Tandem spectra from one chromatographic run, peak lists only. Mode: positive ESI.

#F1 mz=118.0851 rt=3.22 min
mz = np.array([96.005, 100.965, 118.087])
y = np.array([162, 184, 999])

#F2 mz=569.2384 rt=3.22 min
mz = np.array([133.086, 166.088, 179.028, 188.105, 221.142, 284.144, 302.103, 341.227, 389.001, 389.028, 463.254, 469.777, 469.824, 470.278, 470.781, 472.255, 472.755, 473.258, 475.217, 489.308, 490.319, 491.785, 509.752, 513.243, 516.823, 517.725, 520.211, 520.710, 522.211, 523.223, 523.288, 523.653, 523.722, 530.211, 532.143, 540.037])
y = np.array([101, 116, 193, 119, 144, 121, 127, 121, 109, 104, 109, 309, 121, 255, 226, 999, 469, 248, 99, 117, 102, 106, 109, 117, 149, 109, 261, 178, 112, 525, 106, 101, 148, 127, 121, 101])

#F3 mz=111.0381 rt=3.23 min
mz = np.array([79.018, 87.001, 90.009, 98.018])
y = np.array([536, 914, 999, 329])

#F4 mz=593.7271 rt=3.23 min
mz = np.array([166.090, 175.095, 198.088, 204.067, 207.058, 233.067, 281.130, 309.155, 323.084, 331.229, 392.187, 411.131, 463.250, 494.268, 494.376, 494.771, 495.276, 496.278, 502.239, 502.814, 505.273, 507.228, 511.068, 514.241, 515.748, 534.236, 536.214, 542.225, 542.735, 545.237, 545.742, 545.798, 546.243, 548.255, 553.213, 590.693])
y = np.array([101, 81, 93, 84, 87, 98, 84, 92, 81, 98, 92, 78, 78, 999, 206, 494, 207, 104, 95, 80, 83, 83, 93, 78, 86, 83, 98, 213, 326, 896, 388, 89, 249, 92, 86, 81])

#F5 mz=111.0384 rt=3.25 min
mz = np.array([77.998, 87.003, 111.040])
y = np.array([999, 725, 790])

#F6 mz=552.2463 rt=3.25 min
mz = np.array([102.070, 111.076, 133.087, 168.980, 177.116, 186.117, 195.122, 199.121, 243.151, 265.166, 276.155, 287.179, 299.136, 305.767, 323.231, 324.916, 330.097, 375.791, 406.244, 431.508, 447.003, 469.772, 472.287, 472.780, 473.247, 473.289, 509.218, 509.752, 526.985, 527.142, 527.498, 528.485, 532.501, 532.643, 538.495, 540.506])
y = np.array([524, 466, 575, 566, 541, 641, 508, 433, 458, 433, 400, 416, 433, 466, 400, 491, 400, 400, 450, 466, 466, 633, 982, 466, 475, 999, 624, 408, 608, 475, 441, 500, 558, 450, 416, 441])

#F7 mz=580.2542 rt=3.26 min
mz = np.array([90.060, 124.080, 133.084, 161.066, 166.085, 178.011, 198.110, 232.941, 275.149, 276.172, 317.700, 337.101, 339.233, 355.122, 379.207, 380.177, 384.017, 480.807, 489.321, 490.330, 491.785, 492.287, 492.796, 494.265, 494.786, 495.366, 513.385, 521.298, 531.228, 532.262, 534.235, 539.760, 540.263, 542.236, 548.487, 560.189])
y = np.array([428, 489, 911, 367, 380, 380, 510, 394, 353, 387, 353, 489, 469, 408, 374, 367, 435, 428, 693, 517, 659, 408, 455, 972, 591, 333, 415, 394, 999, 333, 489, 428, 367, 380, 374, 394])

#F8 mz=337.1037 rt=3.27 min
mz = np.array([107.069, 156.978, 198.174, 201.025, 211.940, 216.136, 235.057, 243.064, 251.073, 255.051, 255.106, 258.003, 267.161, 271.111, 273.115, 279.067, 291.127, 291.161, 292.139, 293.169, 295.072, 296.118, 298.177, 309.139, 309.176, 310.135, 311.130, 314.144, 314.858, 316.179, 319.286, 320.292, 322.988, 337.105])
y = np.array([218, 197, 214, 173, 185, 189, 132, 123, 173, 230, 218, 115, 152, 300, 185, 152, 230, 222, 103, 177, 181, 90, 226, 259, 197, 173, 152, 169, 226, 226, 284, 193, 164, 999])

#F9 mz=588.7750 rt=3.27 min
mz = np.array([87.046, 100.993, 133.083, 166.080, 188.105, 218.098, 221.139, 231.060, 235.143, 238.969, 265.147, 277.124, 304.132, 353.084, 373.936, 415.269, 472.288, 481.326, 484.782, 489.303, 489.807, 491.792, 492.293, 492.402, 494.271, 494.767, 497.133, 502.814, 511.356, 538.818, 539.774, 540.763, 541.244, 542.223, 542.734, 546.910])
y = np.array([268, 208, 392, 232, 248, 248, 272, 312, 232, 248, 216, 236, 204, 204, 236, 220, 276, 280, 204, 667, 240, 368, 503, 248, 999, 440, 248, 244, 308, 356, 224, 296, 264, 340, 256, 268])

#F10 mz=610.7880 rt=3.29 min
mz = np.array([89.062, 133.087, 134.090, 166.088, 179.023, 188.017, 196.087, 207.054, 210.125, 232.125, 265.173, 293.064, 337.116, 440.140, 462.673, 502.823, 506.794, 511.326, 511.830, 512.343, 513.805, 514.313, 514.799, 516.284, 516.782, 517.284, 522.294, 524.767, 533.768, 535.280, 561.771, 564.243, 564.690, 564.737, 569.739, 571.320])
y = np.array([72, 119, 85, 78, 70, 72, 72, 108, 83, 68, 73, 69, 136, 90, 86, 72, 76, 174, 142, 81, 649, 263, 186, 999, 426, 83, 79, 137, 85, 84, 164, 381, 78, 399, 79, 73])

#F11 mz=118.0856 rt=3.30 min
mz = np.array([113.965, 118.085])
y = np.array([155, 999])

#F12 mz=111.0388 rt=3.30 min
mz = np.array([87.003, 87.107, 88.022, 96.009, 97.027, 99.017, 105.016])
y = np.array([999, 239, 342, 228, 375, 684, 293])

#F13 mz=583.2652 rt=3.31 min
mz = np.array([133.088, 140.071, 144.073, 155.098, 178.117, 185.006, 196.981, 199.121, 221.131, 254.144, 265.167, 267.161, 275.145, 298.170, 311.186, 312.088, 383.951, 385.226, 406.156, 472.288, 485.290, 491.753, 494.305, 494.773, 495.787, 501.055, 502.812, 502.912, 503.315, 505.285, 505.783, 506.803, 524.184, 524.826, 544.365, 581.184])
y = np.array([486, 375, 427, 401, 375, 296, 302, 296, 473, 283, 486, 342, 289, 506, 335, 388, 394, 315, 348, 302, 342, 283, 388, 302, 467, 309, 999, 322, 401, 394, 427, 414, 434, 315, 440, 388])

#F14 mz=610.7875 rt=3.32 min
mz = np.array([177.113, 188.099, 189.038, 221.143, 246.024, 257.138, 269.911, 308.181, 318.842, 334.180, 353.181, 390.021, 412.159, 415.216, 437.184, 441.451, 454.478, 511.316, 511.827, 512.336, 513.803, 514.309, 516.281, 516.788, 517.827, 533.313, 533.838, 534.365, 543.369, 560.296, 561.749, 562.265, 563.275, 564.248, 564.740, 568.624])
y = np.array([203, 230, 175, 165, 172, 223, 165, 182, 233, 169, 203, 192, 192, 186, 172, 186, 172, 219, 398, 186, 324, 213, 999, 219, 206, 199, 348, 189, 186, 189, 432, 209, 206, 361, 442, 169])

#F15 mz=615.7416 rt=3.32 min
mz = np.array([89.057, 133.083, 146.096, 177.108, 221.139, 239.129, 243.151, 281.076, 295.690, 307.975, 324.118, 371.242, 505.796, 516.281, 516.783, 517.288, 521.026, 524.819, 525.332, 527.301, 533.336, 535.820, 535.929, 538.290, 538.321, 538.781, 540.227, 564.250, 565.249, 567.248, 567.765, 568.259, 568.747, 575.272, 612.183, 612.704])
y = np.array([350, 426, 236, 278, 236, 257, 253, 341, 278, 261, 245, 329, 232, 999, 868, 409, 236, 249, 270, 236, 485, 662, 240, 232, 278, 266, 240, 253, 287, 822, 291, 236, 240, 232, 266, 261])

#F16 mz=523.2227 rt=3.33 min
mz = np.array([102.084, 166.093, 177.112, 188.105, 195.124, 199.119, 221.138, 232.134, 233.108, 240.129, 243.148, 254.150, 264.032, 281.070, 317.194, 318.207, 324.866, 342.245, 344.209, 349.005, 352.091, 440.983, 462.254, 469.273, 472.263, 472.746, 472.758, 473.247, 475.330, 480.323, 483.242, 488.347, 488.553, 498.504, 501.332, 523.220])
y = np.array([301, 526, 313, 479, 343, 367, 290, 431, 367, 319, 426, 438, 449, 290, 343, 307, 331, 343, 349, 290, 290, 284, 449, 384, 999, 426, 402, 296, 384, 319, 296, 307, 331, 313, 325, 443])

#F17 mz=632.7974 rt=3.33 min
mz = np.array([89.058, 133.085, 166.092, 166.183, 218.108, 236.067, 240.110, 277.093, 346.062, 392.187, 482.006, 525.327, 527.811, 533.340, 533.844, 535.284, 535.819, 535.901, 536.316, 536.823, 538.296, 538.798, 539.301, 573.831, 575.790, 582.618, 583.779, 584.231, 584.771, 586.254, 586.750, 587.770, 590.271, 594.230, 595.229, 608.421])
y = np.array([239, 230, 615, 186, 166, 197, 130, 267, 130, 157, 148, 139, 133, 391, 316, 146, 570, 128, 420, 239, 999, 657, 418, 144, 139, 150, 303, 146, 270, 420, 263, 170, 241, 144, 148, 135])

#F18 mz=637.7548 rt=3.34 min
mz = np.array([144.075, 160.044, 175.055, 227.053, 233.077, 275.159, 365.135, 409.078, 438.207, 507.282, 511.234, 535.137, 538.292, 538.797, 538.929, 539.294, 540.291, 540.503, 545.233, 546.285, 555.240, 555.475, 578.274, 578.938, 580.235, 586.253, 586.751, 587.247, 587.754, 589.262, 589.767, 590.259, 590.783, 592.274, 595.326, 615.468])
y = np.array([123, 131, 115, 109, 123, 113, 99, 133, 103, 117, 117, 101, 999, 347, 101, 222, 111, 127, 139, 170, 115, 147, 125, 109, 103, 210, 198, 129, 218, 886, 129, 149, 159, 117, 109, 123])

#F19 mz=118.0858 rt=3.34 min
mz = np.array([113.929, 118.085])
y = np.array([94, 999])

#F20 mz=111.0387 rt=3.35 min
mz = np.array([87.003, 96.011, 99.014])
y = np.array([999, 764, 867])

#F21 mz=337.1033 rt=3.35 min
mz = np.array([157.081, 167.037, 178.999, 182.971, 198.051, 199.057, 210.126, 255.102, 272.097, 277.157, 279.007, 291.125, 292.962, 293.162, 298.170, 309.106, 309.729, 311.196, 313.206, 314.142, 315.031, 316.196, 317.201, 317.275, 337.103])
y = np.array([390, 195, 273, 281, 297, 117, 289, 429, 304, 320, 250, 375, 320, 187, 265, 375, 62, 421, 273, 382, 101, 312, 258, 242, 999])

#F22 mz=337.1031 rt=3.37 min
mz = np.array([133.085, 136.079, 161.996, 178.120, 210.117, 215.030, 219.078, 229.112, 235.060, 251.079, 253.084, 257.138, 269.079, 271.101, 273.108, 283.033, 291.120, 291.129, 296.261, 308.799, 309.155, 314.147, 316.143, 316.203, 316.723, 318.243, 319.009, 321.147, 337.100])
y = np.array([370, 409, 376, 305, 389, 409, 331, 396, 227, 221, 344, 363, 285, 143, 195, 266, 344, 266, 221, 175, 324, 415, 208, 298, 78, 130, 214, 246, 999])

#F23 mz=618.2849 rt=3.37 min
mz = np.array([102.064, 131.070, 133.083, 146.095, 157.015, 157.853, 177.109, 177.124, 221.142, 267.955, 269.007, 282.034, 300.196, 302.224, 313.195, 316.186, 349.184, 366.112, 423.252, 439.286, 504.827, 536.316, 536.596, 536.813, 537.186, 538.321, 538.791, 538.825, 538.855, 539.331, 540.231, 547.338, 557.891, 569.321, 579.833, 608.210])
y = np.array([268, 303, 472, 232, 244, 232, 397, 256, 279, 268, 240, 248, 205, 216, 228, 236, 193, 193, 185, 220, 205, 452, 193, 326, 212, 999, 193, 216, 252, 440, 185, 212, 260, 220, 224, 208])

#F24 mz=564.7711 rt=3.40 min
mz = np.array([89.061, 96.015, 133.081, 141.047, 152.060, 188.105, 233.075, 234.881, 252.164, 255.064, 257.138, 277.108, 298.672, 311.186, 341.250, 342.268, 355.194, 358.849, 406.188, 408.101, 505.285, 505.801, 506.794, 513.804, 513.876, 514.323, 516.285, 516.778, 517.317, 517.781, 523.265, 524.257, 527.129, 530.201, 547.338, 553.256])
y = np.array([262, 194, 184, 204, 230, 171, 197, 210, 181, 194, 346, 200, 165, 178, 152, 194, 181, 184, 155, 175, 333, 356, 188, 298, 233, 207, 999, 524, 184, 158, 158, 200, 188, 155, 155, 200])

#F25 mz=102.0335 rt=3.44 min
mz = np.array([79.016, 84.959, 88.022, 97.026, 99.875])
y = np.array([696, 544, 999, 708, 733])

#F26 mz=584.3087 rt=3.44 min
mz = np.array([131.077, 177.108, 177.126, 184.885, 191.047, 221.998, 222.137, 232.019, 237.113, 245.145, 281.053, 302.193, 307.187, 328.218, 342.040, 352.244, 360.062, 395.988, 401.271, 402.151, 431.273, 522.043, 525.346, 525.835, 527.325, 527.805, 533.337, 533.830, 535.810, 536.313, 536.823, 538.294, 538.352, 538.399, 538.793, 575.762])
y = np.array([281, 159, 220, 192, 228, 167, 192, 192, 175, 257, 228, 184, 306, 208, 200, 200, 192, 261, 171, 163, 196, 167, 196, 273, 412, 281, 518, 391, 897, 351, 196, 999, 200, 196, 567, 163])

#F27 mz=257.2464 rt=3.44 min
mz = np.array([95.082, 97.097, 116.971, 155.142, 169.896, 189.123, 192.007, 200.200, 200.972, 202.774, 219.075, 236.001, 239.153, 239.255, 248.177, 252.019, 257.245])
y = np.array([302, 439, 575, 352, 388, 230, 244, 144, 251, 288, 331, 309, 395, 194, 582, 230, 999])

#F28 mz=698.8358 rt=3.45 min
mz = np.array([133.088, 147.040, 166.088, 185.984, 188.102, 210.115, 336.875, 375.206, 443.328, 467.345, 480.249, 487.530, 599.374, 601.853, 602.053, 602.351, 604.329, 604.842, 604.900, 604.948, 612.257, 616.110, 641.825, 642.319, 645.325, 649.813, 650.326, 651.313, 652.299, 652.787, 653.283, 653.802, 655.292, 659.349, 660.810, 664.869])
y = np.array([388, 155, 230, 161, 462, 167, 152, 161, 164, 149, 146, 167, 304, 608, 176, 179, 999, 951, 262, 245, 155, 188, 197, 176, 170, 152, 182, 149, 233, 203, 188, 233, 239, 149, 188, 149])

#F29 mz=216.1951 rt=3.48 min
mz = np.array([104.073, 105.073, 123.079, 125.095, 129.982, 132.934, 141.004, 143.973, 147.982, 151.938, 152.043, 154.015, 156.147, 173.099, 177.027, 179.002, 180.949, 183.167, 184.123, 186.929, 193.000, 194.947, 195.931, 199.093, 200.158, 216.195])
y = np.array([149, 117, 119, 137, 94, 124, 160, 158, 85, 73, 154, 126, 121, 165, 53, 99, 142, 27, 195, 133, 119, 186, 62, 105, 133, 999])

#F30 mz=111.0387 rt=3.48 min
mz = np.array([87.003, 88.024, 96.008, 97.025, 99.010])
y = np.array([999, 252, 363, 212, 313])

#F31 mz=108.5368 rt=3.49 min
mz = np.array([93.971, 97.511, 98.511, 98.795, 98.941, 106.516])
y = np.array([338, 323, 999, 132, 397, 299])

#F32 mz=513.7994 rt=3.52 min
mz = np.array([89.057, 133.085, 177.108, 188.099, 210.120, 211.055, 232.128, 252.910, 254.150, 258.083, 275.152, 283.177, 287.179, 301.140, 305.152, 353.196, 357.062, 384.438, 401.239, 420.222, 431.174, 441.238, 445.210, 447.932, 451.102, 452.923, 453.262, 474.225, 479.291, 483.990, 488.571, 490.123, 505.291, 505.787])
y = np.array([486, 449, 999, 550, 678, 458, 687, 394, 532, 532, 669, 321, 440, 458, 312, 467, 651, 669, 568, 330, 312, 623, 412, 541, 578, 522, 541, 403, 532, 403, 486, 440, 486, 504])

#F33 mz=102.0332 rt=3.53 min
mz = np.array([79.017, 88.022, 97.027, 97.046])
y = np.array([598, 999, 509, 554])

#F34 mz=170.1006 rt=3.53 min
mz = np.array([97.105, 117.996, 129.021, 130.007, 150.027, 151.110, 153.121])
y = np.array([813, 762, 914, 931, 863, 999, 948])

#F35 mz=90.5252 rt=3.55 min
mz = np.array([79.016, 88.022, 88.035])
y = np.array([292, 999, 351])

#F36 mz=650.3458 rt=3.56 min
mz = np.array([133.087, 159.119, 177.118, 194.825, 229.118, 238.045, 273.170, 275.152, 282.177, 303.047, 304.114, 322.074, 324.977, 337.138, 339.225, 348.144, 361.735, 365.044, 394.806, 402.259, 439.924, 457.326, 466.254, 517.162, 522.106, 523.320, 539.524, 560.316, 589.133, 593.329, 602.351, 612.884, 621.356, 627.053, 641.291, 641.810])
y = np.array([999, 409, 581, 436, 436, 418, 281, 872, 336, 291, 318, 345, 463, 272, 245, 400, 254, 445, 254, 345, 372, 327, 300, 381, 272, 372, 481, 390, 400, 300, 409, 490, 354, 500, 327, 454])

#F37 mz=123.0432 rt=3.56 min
mz = np.array([79.056, 88.025, 97.026, 99.992, 100.034, 111.036])
y = np.array([491, 999, 245, 169, 279, 542])

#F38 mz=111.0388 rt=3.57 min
mz = np.array([79.018, 87.005, 97.028, 98.020, 98.941, 99.011, 100.016, 100.032, 106.037])
y = np.array([348, 342, 388, 462, 251, 999, 303, 320, 428])

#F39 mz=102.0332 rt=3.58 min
mz = np.array([79.017, 84.961, 88.022, 97.033])
y = np.array([504, 529, 999, 848])

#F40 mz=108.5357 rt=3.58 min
mz = np.array([86.005, 87.007, 87.075, 90.948, 95.008, 98.012, 101.064])
y = np.array([999, 888, 416, 319, 930, 888, 583])

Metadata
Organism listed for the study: Homo sapiens
MS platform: maXis
Material: personal beauty product
Method: UPLC-Q-TOF maXis positive mode
Study: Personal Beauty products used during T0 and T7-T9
